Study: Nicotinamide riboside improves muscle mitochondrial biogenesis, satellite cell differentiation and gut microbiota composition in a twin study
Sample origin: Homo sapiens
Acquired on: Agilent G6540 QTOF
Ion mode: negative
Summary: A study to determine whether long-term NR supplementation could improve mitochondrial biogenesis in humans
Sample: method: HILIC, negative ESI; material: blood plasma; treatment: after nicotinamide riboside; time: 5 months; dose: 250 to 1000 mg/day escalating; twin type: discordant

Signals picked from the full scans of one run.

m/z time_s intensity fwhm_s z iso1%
296.997 86 1.3e3 10 - -
577.005 86 1.3e3 4 - -
526.998 87 1.4e3 26 - -
366.994 87 1.3e3 10 - -
396.995 87 1.4e3 9 - -
512.299 87 1.4e3 3 - -
374.992 89 1.4e3 4 - -
294.985 89 1.3e3 18 - -
576.249 90 1.6e3 3 - -
574.251 90 1.3e3 4 - -
482.994 91 1.4e3 6 - -
244.987 92 1.8e3 12 - -
326.991 93 1.8e3 51 - -
324.990 93 1.9e3 6 - -
322.992 94 1.5e3 9 - -
357.055 95 9.3e3 3 - -
243.063 95 5.1e3 3 - -
333.094 95 4.3e3 2 - -
289.069 95 2.8e3 3 - -
89.024 95 2.1e3 5 - -
279.040 95 1.6e3 2 - -
408.992 95 1.7e3 10 - -
374.991 103 1.5e3 21 - -
408.993 108 1.4e3 40 - -
524.278 109 6.5e3 4 1 33
500.278 111 3.7e3 4 1 33
228.038 112 2.1e3 15 - -
185.032 112 1.9e3 19 - -
350.992 114 1.4e3 79 - -
478.293 115 1.4e3 5 - -
244.988 117 1.5e3 17 - -
458.991 117 1.4e3 23 - -
582.997 118 1.4e3 50 - -
263.104 119 5.0e3 4 1 12
476.278 119 2.7e3 5 1 39
181.037 122 1.8e3 4 - -
452.277 122 1.7e3 4 - -
318.987 122 1.5e3 43 - -
376.990 124 1.3e3 12 - -
182.032 127 2.2e3 5 - -
374.990 130 1.4e3 28 - -
324.993 130 1.3e3 31 - -
162.983 142 1.7e3 50 - -
300.993 142 1.3e3 18 - -
264.991 144 1.4e3 7 - -
277.156 144 1.8e3 4 - -
390.998 150 1.4e3 31 - -
209.067 150 7.5e3 4 - -
199.038 150 2.5e3 6 - -
404.997 150 1.3e3 24 - -
522.998 151 1.3e3 28 - -
326.990 152 1.5e3 50 - -
268.987 152 1.4e3 56 - -
534.996 152 1.3e3 28 - -
432.995 154 1.4e3 36 - -
342.030 156 1.6e3 11 - -
452.994 156 1.3e3 42 - -
228.038 158 2.0e3 18 - -
408.994 166 1.4e3 40 - -
294.986 176 1.7e3 22 - -
358.996 176 1.4e3 8 - -
244.987 181 1.3e3 20 - -
490.994 184 1.6e3 32 - -
358.997 186 1.6e3 6 - -
308.998 186 1.3e3 25 - -
318.989 186 1.3e3 23 - -
452.998 187 1.3e3 29 - -
350.988 188 1.4e3 6 - -
196.947 189 1.6e3 2 - -
548.767 190 2.7e3 5 - -
968.572 190 1.6e3 4 1 40
632.725 191 2.7e3 5 1 11
884.610 191 2.3e3 5 1 36
800.648 191 2.1e3 5 1 29
970.572 191 1.8e3 5 - -
1138.494 191 1.3e3 5 1 48
632.729 191 2.3e3 6 - -
716.689 191 1.9e3 6 - -
1054.534 191 1.4e3 5 1 43
464.805 192 2.2e3 6 - -
380.844 192 3.7e3 6 - -
212.922 192 3.0e3 4 - -
128.960 193 3.2e4 5 1 3
296.883 193 5.9e3 6 - -
298.881 193 1.4e3 6 - -
118.931 195 2.3e3 2 - -
120.928 195 1.5e3 2 - -
1002.082 196 1.4e3 3 - -
1004.079 197 1.5e3 4 - -
112.896 197 1.3e3 2 - -
110.899 202 5.1e3 7 - -
955.972 202 1.6e3 13 1 42
108.902 203 6.2e3 14 - -
540.998 203 1.5e3 20 - -
416.994 203 1.3e3 7 - -
92.928 203 2.9e3 11 - -
268.988 203 1.6e3 12 - -
408.995 203 1.5e3 13 - -
332.697 204 1.5e3 12 - -
308.998 204 1.4e3 7 - -
423.001 204 1.3e3 11 - -
334.694 204 1.3e3 15 - -
94.925 205 1.8e3 11 - -
546.998 205 1.3e3 7 - -
556.492 205 1.3e3 10 - -
134.865 206 1.7e3 13 - -
1004.079 206 1.4e3 9 - -
132.868 207 1.5e3 11 - -
482.995 207 1.4e3 9 - -
441.000 209 1.6e3 10 - -
264.993 210 2.0e3 55 - -
292.990 211 1.3e3 9 - -
314.991 212 1.4e3 36 - -
124.991 214 1.3e3 3 - -
390.998 216 1.4e3 21 - -
392.991 216 1.3e3 46 - -
276.993 217 1.7e3 72 - -
432.996 217 1.3e3 10 - -
502.995 219 1.3e3 45 - -
356.994 222 1.5e3 26 - -
243.063 223 4.0e3 5 - -
244.986 228 1.8e3 4 - -
523.000 228 1.3e3 22 - -
376.989 229 1.5e3 55 - -
362.991 229 1.4e3 13 - -
400.995 229 1.6e3 15 - -
368.987 229 1.3e3 5 - -
340.999 230 1.4e3 21 - -
526.996 230 1.3e3 13 - -
374.992 231 1.6e3 51 - -
505.005 232 1.4e3 6 - -
294.985 232 1.4e3 13 - -
326.991 232 1.7e3 46 - -
162.983 232 1.5e3 34 - -
244.988 233 1.3e3 6 - -
430.993 235 1.3e3 6 - -
336.993 236 1.4e3 29 - -
967.005 237 1.6e3 71 - -
318.987 237 1.4e3 44 - -
258.998 238 1.3e3 4 - -
350.992 241 1.5e3 43 - -
482.996 241 1.3e3 39 - -
294.985 241 1.8e3 25 - -
326.990 241 1.5e3 6 - -
416.998 241 1.3e3 42 - -
324.993 242 1.3e3 43 - -
164.071 243 1.4e3 4 - -
587.004 243 1.3e3 37 - -
307.002 243 1.3e3 6 - -
444.991 244 1.4e3 28 - -
532.997 245 1.3e3 26 - -
458.993 246 1.5e3 58 - -
358.996 246 1.6e3 61 - -
324.993 247 1.3e3 27 - -
394.988 247 1.3e3 21 - -
144.992 249 1.7e3 48 - -
268.988 249 1.4e3 48 - -
440.996 249 1.4e3 35 - -
300.993 249 1.4e3 33 - -
438.995 249 1.3e3 41 - -
326.991 249 1.4e3 26 - -
966.001 250 5.1e3 66 - -
268.986 251 1.5e3 10 - -
548.999 251 1.4e3 22 - -
390.998 251 1.4e3 29 - -
203.082 252 1.6e3 4 - -
408.993 252 1.4e3 37 - -
472.999 253 1.4e3 61 - -
318.990 254 1.4e3 15 - -
244.987 258 1.9e3 34 - -
308.999 259 1.6e3 66 - -
314.991 260 1.4e3 23 - -
91.004 260 8.1e3 73 - -
522.999 262 1.3e3 17 - -
368.995 265 1.3e3 10 - -
334.996 265 1.3e3 4 - -
68.996 265 4.1e3 65 - -
376.992 266 1.3e3 15 - -
128.035 267 3.4e3 4 - -
244.986 268 1.5e3 8 - -
318.989 268 1.3e3 4 - -
194.989 269 1.8e3 12 - -
294.983 271 1.4e3 15 - -
1064.809 274 1.8e3 12 - -
520.910 275 5.3e3 13 1 11
316.948 276 9.3e3 8 - -
112.986 276 4.9e4 8 1 2
248.961 276 1.3e4 7 1 6
180.973 276 6.8e3 8 - -
452.923 276 6.2e3 12 - -
588.898 276 4.6e3 15 1 16
384.936 277 7.3e3 9 1 10
792.860 280 2.1e3 12 - -
1268.773 280 1.6e3 8 - -
1200.783 280 1.3e3 8 1 33
1336.758 280 1.3e3 9 1 47
860.848 280 2.2e3 12 - -
928.836 280 1.8e3 12 1 23
1132.798 280 1.6e3 10 - -
724.872 281 3.0e3 12 - -
656.885 282 3.0e3 14 1 14
996.822 282 1.6e3 11 - -
326.994 287 1.3e3 6 - -
167.021 296 1.5e4 3 1 6
335.050 296 1.1e4 3 1 18
302.995 296 1.5e3 4 - -
235.008 296 1.5e3 4 - -
637.006 296 1.3e3 12 - -
357.031 296 4.6e3 3 - -
400.995 296 1.8e3 6 - -
294.985 299 1.6e3 29 - -
180.973 300 1.6e3 8 - -
206.103 300 1.6e3 3 - -
248.961 301 5.5e3 6 - -
344.983 301 1.5e3 10 - -
356.995 301 1.4e3 31 - -
308.998 302 1.6e3 7 - -
268.988 310 1.5e3 18 - -
383.123 315 4.8e3 2 - -
180.065 315 2.4e3 2 - -
219.081 315 2.3e3 2 - -
360.130 315 1.9e3 2 - -
366.109 315 1.7e3 4 - -
326.991 315 1.7e3 19 - -
390.999 315 1.5e3 21 - -
316.041 315 1.5e3 3 - -
367.106 315 5.2e3 14 1 20
248.054 315 1.6e3 2 - -
358.995 317 1.6e3 33 - -
408.993 317 1.3e3 51 - -
268.985 318 1.3e3 5 - -
293.049 319 2.9e4 18 1 11
144.992 319 3.1e3 17 - -
130.992 319 1.3e3 18 - -
179.056 320 2.7e4 15 1 10
215.033 320 1.7e4 19 - -
89.024 320 4.9e3 17 - -
119.035 320 4.0e3 12 - -
194.989 320 2.1e3 25 - -
94.995 320 1.5e3 19 - -
494.980 320 1.3e3 7 - -
112.986 320 4.8e4 20 1 3
225.062 320 1.4e4 15 - -
376.989 320 1.9e3 11 - -
276.993 320 1.7e3 34 - -
230.988 320 1.3e3 23 - -
217.030 321 6.1e3 19 - -
264.073 321 2.5e3 12 - -
244.987 321 2.0e3 23 - -
143.035 321 1.4e3 13 - -
161.046 322 3.5e3 15 - -
294.986 322 2.1e3 21 - -
216.036 323 1.7e3 17 - -
84.009 324 1.7e3 13 - -
226.995 325 1.4e3 13 - -
275.059 326 1.4e3 16 - -
226.065 326 1.4e3 14 - -
162.983 327 2.1e3 23 - -
324.993 327 1.4e3 28 - -
326.990 330 1.5e3 67 - -
124.007 331 3.9e3 3 - -
271.004 331 1.7e3 2 - -
244.990 334 1.3e3 6 - -
180.974 338 1.3e3 8 - -
588.900 338 1.3e3 3 - -
354.987 339 1.3e3 6 - -
318.986 347 1.3e3 17 - -
344.985 348 1.3e3 20 - -
376.989 352 1.5e3 12 - -
186.039 356 1.4e3 2 - -
118.051 356 4.7e3 2 - -
358.996 358 1.4e3 42 - -
432.994 358 1.3e3 24 - -
170.991 364 2.4e3 6 - -
145.062 376 3.5e4 2 1 6
313.113 376 4.1e3 3 - -
213.049 376 2.0e3 4 - -
381.101 376 1.4e3 2 - -
231.932 378 3.7e3 24 - -
244.987 378 1.4e3 18 - -
104.036 379 2.3e3 2 - -
187.942 379 1.5e3 7 - -
138.985 383 3.8e3 9 - -
689.004 383 1.7e3 8 - -
343.996 384 2.6e4 8 1 18
691.013 384 6.1e3 7 1 30
1037.021 384 3.7e3 6 1 37
690.005 384 3.0e3 7 - -
1036.015 384 2.0e3 6 - -
1059.003 384 1.8e3 9 1 41
342.001 384 1.8e3 7 - -
366.989 385 1.4e3 13 - -
712.996 386 2.3e3 12 1 36
1035.014 386 1.4e3 9 - -
254.984 390 1.3e3 2 - -
366.988 393 1.8e3 9 - -
344.995 395 1.5e3 10 - -
215.067 402 1.4e3 4 - -
470.996 405 1.4e3 17 - -
154.062 417 6.2e3 4 - -
173.104 426 2.5e3 4 - -
264.992 442 1.5e3 125 - -
386.993 448 1.3e3 7 - -
158.979 453 1.7e3 5 - -
348.995 459 1.4e3 5 - -
347.002 460 2.0e3 3 - -
326.991 470 1.5e3 8 - -
308.997 471 1.4e3 7 - -
196.925 475 2.5e3 2 - -
216.909 475 2.2e3 4 - -
194.928 475 2.2e4 3 - -
96.960 475 7.3e3 4 - -
434.872 486 2.3e3 6 1 10
174.956 488 3.1e3 9 - -
304.915 488 2.4e3 7 - -
244.987 542 1.5e3 8 - -
244.988 557 1.3e3 7 - -
308.999 565 1.3e3 15 - -
226.995 592 1.3e3 2 - -
226.994 622 1.3e3 29 - -
264.992 637 1.6e3 29 - -
244.987 638 1.8e3 35 - -
374.990 638 1.3e3 30 - -
944.942 644 2.0e3 5 1 22
994.941 646 2.3e3 6 - -
308.999 650 1.6e3 15 - -
358.998 659 1.5e3 17 - -
276.993 660 2.0e3 48 - -
522.997 660 1.4e3 20 - -
430.994 660 1.4e3 24 - -
388.993 660 1.3e3 26 - -
470.995 661 1.3e3 21 - -
428.996 661 1.3e3 6 - -
362.998 661 1.4e3 7 - -
432.996 662 1.6e3 72 - -
456.992 662 1.5e3 26 - -
548.999 662 1.3e3 26 - -
230.988 663 1.6e3 53 - -
438.996 663 1.4e3 19 - -
538.996 663 1.3e3 50 - -
400.992 664 1.6e3 26 - -
452.994 664 1.6e3 56 - -
374.992 665 2.1e3 34 - -
582.997 665 1.4e3 16 - -
504.993 666 1.3e3 7 - -
368.990 666 1.4e3 3 - -
468.997 666 1.3e3 16 - -
446.994 667 1.3e3 23 - -
530.999 667 1.4e3 47 - -
614.999 667 1.3e3 43 - -
318.987 668 1.5e3 12 - -
568.999 669 1.3e3 31 - -
670.994 669 1.3e3 24 - -
703.006 669 1.4e3 22 - -
566.997 669 1.4e3 29 - -
294.985 670 1.9e3 31 - -
332.997 670 1.7e3 46 - -
296.997 670 1.3e3 35 - -
416.998 670 1.4e3 23 - -
448.992 670 1.4e3 15 - -
580.998 670 1.4e3 56 - -
324.993 671 1.4e3 36 - -
584.998 671 1.4e3 24 - -
366.991 671 1.3e3 12 - -
514.999 672 1.5e3 7 - -
386.993 672 1.4e3 21 - -
258.999 672 1.3e3 21 - -
436.997 672 1.3e3 29 - -
534.996 672 1.3e3 31 - -
410.992 673 1.3e3 32 - -
440.996 673 1.6e3 25 - -
496.999 673 1.3e3 12 - -
649.003 673 1.3e3 17 - -
244.988 675 2.6e3 42 - -
382.997 675 1.3e3 34 - -
651.002 676 1.3e3 62 - -
354.996 677 1.8e3 6 - -
428.995 677 1.4e3 40 - -
532.997 677 1.4e3 43 - -
368.986 677 1.4e3 10 - -
414.995 677 1.3e3 6 - -
462.998 677 1.5e3 52 - -
306.999 677 1.3e3 14 - -
394.988 678 1.5e3 18 - -
542.996 678 1.5e3 25 - -
482.995 678 1.4e3 38 - -
370.997 678 1.4e3 13 - -
540.995 678 1.3e3 43 - -
250.995 678 1.3e3 36 - -
444.990 679 1.4e3 40 - -
360.992 679 1.3e3 36 - -
484.998 679 1.3e3 38 - -
424.993 680 1.6e3 26 - -
478.997 680 1.3e3 15 - -
356.994 680 2.0e3 42 - -
344.986 680 2.0e3 44 - -
505.002 680 1.4e3 12 1 36
635.000 680 1.3e3 51 - -
544.998 681 1.5e3 13 - -
587.000 681 1.4e3 34 - -
